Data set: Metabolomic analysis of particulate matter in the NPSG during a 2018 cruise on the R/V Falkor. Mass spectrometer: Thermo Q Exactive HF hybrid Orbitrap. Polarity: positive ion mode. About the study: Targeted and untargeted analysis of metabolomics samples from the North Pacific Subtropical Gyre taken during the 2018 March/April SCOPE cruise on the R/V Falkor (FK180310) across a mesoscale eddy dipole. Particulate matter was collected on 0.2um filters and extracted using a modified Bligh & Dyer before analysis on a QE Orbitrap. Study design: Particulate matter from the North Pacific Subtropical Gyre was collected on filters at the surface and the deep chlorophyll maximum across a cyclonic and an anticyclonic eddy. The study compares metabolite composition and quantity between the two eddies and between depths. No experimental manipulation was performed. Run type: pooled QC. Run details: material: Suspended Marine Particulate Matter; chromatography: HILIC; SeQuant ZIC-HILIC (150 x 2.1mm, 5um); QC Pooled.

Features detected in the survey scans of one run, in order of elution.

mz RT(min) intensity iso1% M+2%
432.260 5.96 3.8e4 - -
429.005 5.97 1.3e5 - -
490.058 5.97 6.3e4 - -
335.190 5.97 5.5e4 - -
713.027 5.97 4.5e4 - -
153.128 5.97 4.3e4 - -
240.123 5.97 3.9e4 - -
214.108 5.97 3.5e4 - -
117.103 5.99 4.9e4 - -
325.164 5.99 3.9e4 - -
379.215 5.99 3.4e4 - -
240.142 6.00 8.9e4 - -
402.129 6.00 7.9e4 - -
73.532 6.00 4.8e4 - -
448.255 6.00 4.5e4 - -
127.062 6.00 4.3e4 - -
431.003 6.02 6.4e4 - -
221.117 6.02 4.6e4 - -
273.170 6.02 3.8e4 - -
77.073 6.04 1.8e5 - -
308.207 6.04 4.5e4 - -
317.159 6.04 4.0e4 - -
326.056 6.05 2.3e5 - -
206.139 6.05 1.7e5 - -
410.239 6.05 7.7e4 - -
259.154 6.05 4.5e4 - -
315.143 6.05 4.0e4 - -
136.076 6.05 3.9e4 - -
463.047 6.07 7.9e4 - -
404.228 6.07 5.3e4 - -
102.067 6.07 4.4e4 - -
227.091 6.07 3.9e4 - -
274.129 6.07 3.7e4 - -
354.213 6.08 5.7e4 - -
304.212 6.08 3.9e4 - -
362.181 6.10 5.4e4 - -
331.175 6.10 5.0e4 - -
138.103 6.10 5.0e4 - -
203.092 6.10 4.4e4 - -
316.212 6.10 4.1e4 - -
